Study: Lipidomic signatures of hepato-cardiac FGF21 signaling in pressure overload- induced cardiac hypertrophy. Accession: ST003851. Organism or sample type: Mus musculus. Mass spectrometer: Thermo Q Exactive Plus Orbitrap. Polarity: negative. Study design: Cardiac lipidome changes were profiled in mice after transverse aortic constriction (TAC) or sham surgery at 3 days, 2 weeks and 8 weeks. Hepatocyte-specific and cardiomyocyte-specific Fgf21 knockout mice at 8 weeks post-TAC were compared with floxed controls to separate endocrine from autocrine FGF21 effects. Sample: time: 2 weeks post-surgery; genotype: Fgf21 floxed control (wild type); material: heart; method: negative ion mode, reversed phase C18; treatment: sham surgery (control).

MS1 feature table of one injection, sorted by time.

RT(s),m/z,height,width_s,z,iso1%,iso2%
516,493.050,6.1e4,8,-,-,-
517,365.025,1.2e5,16,-,-,-
517,619.022,9.8e4,7,-,-,-
517,835.535,6.7e4,7,-,-,-
518,793.550,1.0e5,8,-,-,-
518,595.023,8.1e4,7,-,-,-
518,385.031,7.5e4,31,-,-,-
518,525.019,7.1e4,40,-,-,-
518,260.999,6.9e4,5,-,-,-
518,715.041,6.2e4,36,-,-,-
518,211.001,6.1e4,4,-,-,-
519,802.562,1.0e5,29,-,-,-
519,257.005,1.0e5,26,-,-,-
519,399.010,9.1e4,15,-,-,-
519,427.021,8.0e4,41,-,-,-
519,757.051,6.3e4,9,-,-,-
519,391.227,6.1e4,3,-,-,-
519,229.009,1.2e5,10,-,-,-
519,202.993,1.0e5,83,-,-,-
519,333.019,1.0e5,54,-,-,-
519,517.032,8.4e4,6,-,-,-
519,298.996,7.8e4,40,-,-,-
519,647.016,6.1e4,5,-,-,-
520,896.460,1.8e5,12,-,-,-
520,643.041,8.4e4,36,-,-,-
520,173.002,8.3e4,45,-,-,-
520,433.049,8.2e4,11,-,-,-
520,182.986,8.0e4,33,-,-,-
520,224.995,7.0e4,35,-,-,-
520,607.059,6.8e4,39,-,-,-
520,539.016,6.5e4,8,-,-,-
520,443.016,6.4e4,8,-,-,-
521,401.043,8.6e4,42,-,-,-
521,899.462,8.3e4,9,-,-,-
521,563.033,8.3e4,38,-,-,-
521,375.009,7.1e4,4,-,-,-
521,621.038,6.9e4,30,-,-,-
521,754.531,1.8e5,9,-,-,-
521,418.997,6.9e4,7,-,-,-
521,217.009,6.9e4,35,-,-,-
521,573.038,6.7e4,29,-,-,-
521,707.054,6.3e4,37,-,-,-
522,483.009,9.4e4,5,-,-,-
522,525.056,8.5e4,30,-,-,-
522,728.525,7.8e4,5,-,-,-
522,389.006,7.5e4,28,-,-,-
522,195.006,6.9e4,8,-,-,-
522,711.029,6.5e4,10,-,-,-
522,178.995,6.4e4,8,-,-,-
523,718.541,2.6e5,11,1,45,-
523,837.586,1.2e5,13,-,-,-
523,487.021,1.2e5,70,-,-,-
523,579.028,9.0e4,40,-,-,-
523,864.570,7.4e4,18,-,-,-
523,543.028,7.1e4,25,-,-,-
523,238.995,6.9e4,41,-,-,-
523,347.014,6.8e4,7,-,-,-
523,907.617,6.7e4,5,-,-,-
523,559.041,6.5e4,27,-,-,-
523,615.046,6.4e4,39,-,-,-
523,623.054,6.1e4,5,-,-,-
523,449.024,9.5e4,30,-,-,-
523,391.002,8.3e4,35,-,-,-
523,623.034,6.9e4,41,-,-,-
523,545.043,6.8e4,40,-,-,-
523,693.038,6.5e4,7,-,-,-
523,569.024,6.5e4,43,-,-,-
523,775.041,6.3e4,12,-,-,-
524,1482.091,1.4e5,7,1,96,-
524,152.996,7.8e4,4,-,-,-
524,893.541,7.5e4,12,-,-,-
524,641.025,7.2e4,6,-,-,-
524,219.004,6.6e4,27,-,-,-
524,543.010,6.3e4,11,-,-,-
525,898.461,2.2e5,15,-,-,-
525,836.582,2.2e5,15,-,-,-
525,332.999,7.6e4,38,-,-,-
525,846.548,7.5e4,14,-,-,-
525,834.766,6.7e4,6,-,-,-
525,387.027,1.2e5,34,-,-,-
525,308.998,9.6e4,38,-,-,-
525,609.039,7.8e4,13,-,-,-
525,909.459,7.0e4,5,-,-,-
525,264.991,6.8e4,41,-,-,-
526,892.539,1.2e5,12,-,-,-
526,433.012,1.1e5,9,-,-,-
526,265.011,9.5e4,30,-,-,-
526,235.000,8.6e4,31,-,-,-
526,593.044,8.3e4,37,-,-,-
526,230.988,7.5e4,6,-,-,-
526,305.003,7.5e4,28,-,-,-
526,631.042,6.5e4,14,-,-,-
526,481.030,6.3e4,40,-,-,-
527,927.491,1.9e5,12,1,50,-
527,287.013,8.9e4,35,-,-,-
527,768.533,7.4e4,12,-,-,-
527,547.059,6.9e4,34,-,-,-
527,587.053,6.4e4,8,-,-,-
527,152.996,1.1e5,4,-,-,-
527,583.040,9.6e4,66,-,-,-
527,195.007,8.4e4,32,-,-,-
527,281.006,8.3e4,19,-,-,-
527,399.027,7.8e4,24,-,-,-
527,499.021,7.1e4,31,-,-,-
527,697.050,6.5e4,29,-,-,-
527,279.007,6.4e4,34,-,-,-
527,513.036,6.2e4,39,-,-,-
528,814.598,2.3e5,13,-,-,-
528,186.998,1.0e5,37,-,-,-
528,501.036,9.5e4,64,-,-,-
528,357.000,8.4e4,18,-,-,-
528,248.999,7.5e4,31,-,-,-
528,651.028,6.2e4,41,-,-,-
528,355.020,1.7e5,41,-,-,-
528,863.566,1.4e5,27,-,-,-
528,212.997,9.6e4,6,-,-,-
528,369.036,9.3e4,62,-,-,-
528,162.998,8.6e4,62,-,-,-
528,230.988,8.5e4,9,-,-,-
528,245.004,8.2e4,14,-,-,-
528,409.031,7.8e4,24,-,-,-
528,163.000,7.3e4,12,-,-,-
528,627.029,7.0e4,27,-,-,-
528,385.012,6.8e4,34,-,-,-
528,557.026,6.3e4,24,-,-,-
529,850.598,1.3e5,14,-,-,-
529,419.033,1.0e5,32,-,-,-
529,812.582,9.1e4,16,1,67,-
529,417.017,8.8e4,37,-,-,-
529,467.014,7.3e4,29,-,-,-
529,577.032,7.3e4,19,-,-,-
529,295.001,6.9e4,29,-,-,-
529,194.923,6.4e4,30,-,-,-
529,591.048,6.2e4,14,-,-,-
529,926.493,1.0e5,14,-,-,-
529,744.556,9.1e4,4,-,-,-
529,493.050,8.0e4,22,-,-,-
530,342.856,1.6e5,23,-,-,-
530,815.602,1.2e5,13,-,-,-
530,300.992,1.1e5,27,-,-,-
530,497.025,1.1e5,68,-,-,-
530,206.988,8.5e4,39,-,-,-
530,381.020,6.9e4,17,-,-,-
531,291.008,1.7e5,34,-,-,-
531,533.043,9.2e4,32,-,-,-
531,435.028,7.6e4,17,-,-,-
531,353.005,7.5e4,40,-,-,-
531,639.066,6.3e4,34,-,-,-
531,301.012,8.6e4,27,-,-,-
531,367.021,8.0e4,13,-,-,-
531,289.012,7.6e4,37,-,-,-
531,531.027,7.6e4,59,-,-,-
532,339.009,1.1e5,34,-,-,-
532,319.003,9.8e4,82,-,-,-
532,395.015,8.7e4,45,-,-,-
532,284.997,8.1e4,37,-,-,-
532,793.550,8.0e4,12,-,-,-
532,215.013,7.3e4,37,-,-,-
532,269.006,6.5e4,34,-,-,-
532,723.049,6.3e4,12,-,-,-
532,260.999,6.3e4,11,-,-,-
533,192.928,1.4e5,41,-,-,-
533,188.997,1.4e5,36,-,-,-
533,369.000,1.0e5,39,-,-,-
533,327.008,7.3e4,24,-,-,-
533,435.008,6.7e4,30,-,-,-
533,549.018,6.6e4,34,-,-,-
533,383.016,1.5e5,24,-,-,-
533,411.010,7.3e4,8,-,-,-
533,463.003,6.1e4,25,-,-,-
534,194.988,7.5e4,34,-,-,-
534,245.004,7.4e4,6,-,-,-
534,305.023,9.9e4,63,-,-,-
534,205.009,8.8e4,39,-,-,-
534,297.163,7.9e4,38,-,-,-
534,224.998,6.6e4,44,-,-,-
535,923.475,1.6e5,11,1,50,-
535,212.997,9.4e4,8,-,-,-
535,445.012,9.1e4,40,-,-,-
535,255.006,7.5e4,34,-,-,-
535,665.044,6.8e4,17,-,-,-
535,379.021,6.7e4,20,-,-,-
536,259.001,1.8e5,38,-,-,-
536,373.011,1.3e5,64,-,-,-
536,187.977,1.1e5,24,-,-,-
536,214.993,1.0e5,39,-,-,-
536,874.471,9.3e4,10,-,-,-
536,431.033,6.1e4,19,-,-,-
537,850.562,2.5e5,24,-,-,-
537,405.017,1.3e5,40,-,-,-
537,866.593,9.1e4,13,1,67,-
537,511.040,8.3e4,36,-,-,-
537,171.006,7.4e4,24,-,-,-
537,443.016,6.7e4,16,-,-,-
537,348.994,6.4e4,10,-,-,-
537,247.020,6.3e4,26,-,-,-
537,838.561,1.8e5,24,-,-,-
537,323.014,1.5e5,40,-,-,-
537,341.858,1.2e5,26,-,-,-
537,262.995,1.0e5,30,-,-,-
